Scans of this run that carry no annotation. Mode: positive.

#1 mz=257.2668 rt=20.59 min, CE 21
257.2669 | 100%
196.0051 | 1%
195.0129 | 3%
130.9818 | 2%

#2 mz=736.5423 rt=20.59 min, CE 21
736.5428 | 100%
663.4531 | 12%
607.3890 | 12%
551.3259 | 15%
495.2649 | 4%
332.1633 | 3%
152.9562 | 3%

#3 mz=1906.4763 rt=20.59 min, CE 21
920.8271 | 83%
827.8529 | 100%
722.0918 | 91%
416.6933 | 87%
380.8309 | 86%
240.8512 | 85%
192.3086 | 79%
186.8585 | 83%
184.3817 | 97%
160.4817 | 85%

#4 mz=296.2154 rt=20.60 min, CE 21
296.2154 | 100%
207.1855 | 48%
125.1073 | 21%
90.9767 | 1%

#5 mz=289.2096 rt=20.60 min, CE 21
194.8730 | 10%
132.0020 | 11%
90.0755 | 11%
88.1121 | 100%
64.9662 | 13%
62.9485 | 12%

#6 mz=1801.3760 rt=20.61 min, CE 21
1789.6748 | 87%
1418.2303 | 88%
957.2599 | 100%
837.1093 | 93%
589.7976 | 82%
486.0612 | 94%
196.9700 | 90%
183.7260 | 76%
180.1912 | 77%
176.0006 | 85%

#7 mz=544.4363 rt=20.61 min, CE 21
515.3629 | 49%
308.9669 | 48%
240.1728 | 43%
227.0828 | 100%
199.1369 | 43%
185.1271 | 45%
125.8464 | 49%
61.9962 | 45%

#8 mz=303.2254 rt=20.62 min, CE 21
274.0555 | 8%
102.1277 | 100%
88.1122 | 18%
58.0626 | 7%

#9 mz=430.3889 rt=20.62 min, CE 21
430.3893 | 9%
360.0268 | 6%
209.1935 | 5%
158.9640 | 100%
144.9966 | 6%
135.0080 | 6%
98.9842 | 5%
93.0350 | 5%
65.0353 | 5%
64.9775 | 8%
64.9707 | 5%
60.0808 | 14%

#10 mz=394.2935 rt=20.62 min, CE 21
305.9343 | 29%
209.1173 | 83%
205.9887 | 23%
203.0851 | 100%
194.1358 | 24%
188.8559 | 21%
185.0567 | 25%
151.0288 | 32%
150.8197 | 21%
150.0262 | 27%
149.0235 | 36%
71.0856 | 30%
60.9816 | 25%

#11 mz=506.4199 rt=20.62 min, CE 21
453.8670 | 82%
433.8198 | 85%
387.0473 | 87%
311.1012 | 85%
195.0747 | 84%
102.1279 | 100%
92.8977 | 93%
79.1139 | 90%
77.9587 | 84%
61.9361 | 93%

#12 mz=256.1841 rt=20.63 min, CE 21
256.1841 | 100%
194.0093 | 4%
125.1073 | 1%
88.0756 | 1%

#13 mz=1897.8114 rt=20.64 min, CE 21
1396.5833 | 90%
1328.1810 | 100%
960.6893 | 83%
676.5359 | 91%
434.2019 | 80%
289.5087 | 80%
280.3920 | 77%
182.4597 | 83%
158.1235 | 77%

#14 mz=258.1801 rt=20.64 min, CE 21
258.1790 | 100%
246.2861 | 3%
221.7759 | 3%
209.7930 | 3%
196.0043 | 9%
171.8180 | 3%
167.0040 | 3%
66.0818 | 3%

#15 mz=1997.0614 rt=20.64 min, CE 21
1962.5693 | 100%
1198.7955 | 73%
195.4824 | 64%
177.9444 | 71%

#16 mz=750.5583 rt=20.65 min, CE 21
750.5579 | 54%
88.1120 | 100%

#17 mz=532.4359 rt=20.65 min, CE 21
247.8205 | 19%
142.1225 | 100%
130.1438 | 17%
92.8636 | 21%

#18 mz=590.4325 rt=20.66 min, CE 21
590.4295 | 29%
328.9773 | 16%
282.2047 | 13%
102.1277 | 100%

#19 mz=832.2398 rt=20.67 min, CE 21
832.2393 | 100%
527.1892 | 5%
415.0367 | 12%
355.0694 | 51%
341.0168 | 8%
299.0623 | 14%
281.0511 | 9%
239.0959 | 7%
221.0844 | 10%

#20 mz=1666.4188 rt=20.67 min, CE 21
1591.6495 | 86%
832.4628 | 84%
829.1116 | 85%
483.9445 | 89%
375.3103 | 75%
212.2020 | 100%

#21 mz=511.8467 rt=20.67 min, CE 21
469.8021 | 64%
406.7940 | 69%
361.7947 | 61%
329.0949 | 61%
327.2011 | 100%
276.6915 | 68%
182.1259 | 59%
133.0861 | 70%
98.0366 | 63%

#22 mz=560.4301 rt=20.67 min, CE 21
298.8250 | 69%
213.0423 | 50%
170.1543 | 100%
158.9642 | 85%
138.8822 | 58%

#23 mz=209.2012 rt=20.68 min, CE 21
209.2011 | 100%
167.0340 | 1%
149.0233 | 4%

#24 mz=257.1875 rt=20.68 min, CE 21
257.1875 | 100%
215.7690 | 1%
196.0049 | 1%
195.0124 | 3%
106.1325 | 1%
76.0540 | 1%

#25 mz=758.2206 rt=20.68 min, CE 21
758.2207 | 100%
503.1068 | 11%
429.0883 | 8%
417.3357 | 4%
415.0358 | 11%
359.0289 | 11%
355.0699 | 9%
353.6745 | 3%
341.0179 | 8%
299.0613 | 25%
281.0515 | 15%
239.0948 | 3%
225.0428 | 4%
221.0844 | 9%
149.0442 | 6%
134.0051 | 3%

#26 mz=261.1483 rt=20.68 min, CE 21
202.0897 | 100%
71.9393 | 55%

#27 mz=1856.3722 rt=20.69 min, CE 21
709.7559 | 100%
539.0633 | 91%

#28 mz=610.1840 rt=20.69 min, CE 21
610.1828 | 100%
537.5359 | 11%
355.0701 | 76%
320.8820 | 10%
299.3053 | 10%
299.0617 | 17%
285.0095 | 12%
282.2805 | 12%
271.0633 | 9%
202.0897 | 19%
168.8973 | 10%
154.8437 | 10%
64.9781 | 10%

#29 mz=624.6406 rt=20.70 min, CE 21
624.6364 | 33%
575.8619 | 5%
565.5657 | 18%
537.5330 | 6%
513.2610 | 10%
448.2329 | 6%
412.7290 | 5%
385.2486 | 6%
369.1237 | 7%
299.3063 | 8%
295.1035 | 6%
282.7243 | 4%
281.2950 | 6%
221.0850 | 5%
192.1884 | 5%
141.8153 | 5%
140.8824 | 4%
134.8715 | 5%
88.1120 | 100%
66.9766 | 5%

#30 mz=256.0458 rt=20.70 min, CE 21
256.0460 | 100%
194.0093 | 66%
125.1071 | 9%

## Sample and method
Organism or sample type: Homo sapiens; human cytomegalovirus
Acquired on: Thermo Orbitrap Exploris 240
This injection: time: 72 hours post infection; treatment: HCMV infection with vehicle (water); strain: primary human foreskin fibroblasts (HFF); material: cultured primary fibroblast cells; method: positive mode, reversed phase C18; dna synthesis inhibtor: H20 Time
Dataset: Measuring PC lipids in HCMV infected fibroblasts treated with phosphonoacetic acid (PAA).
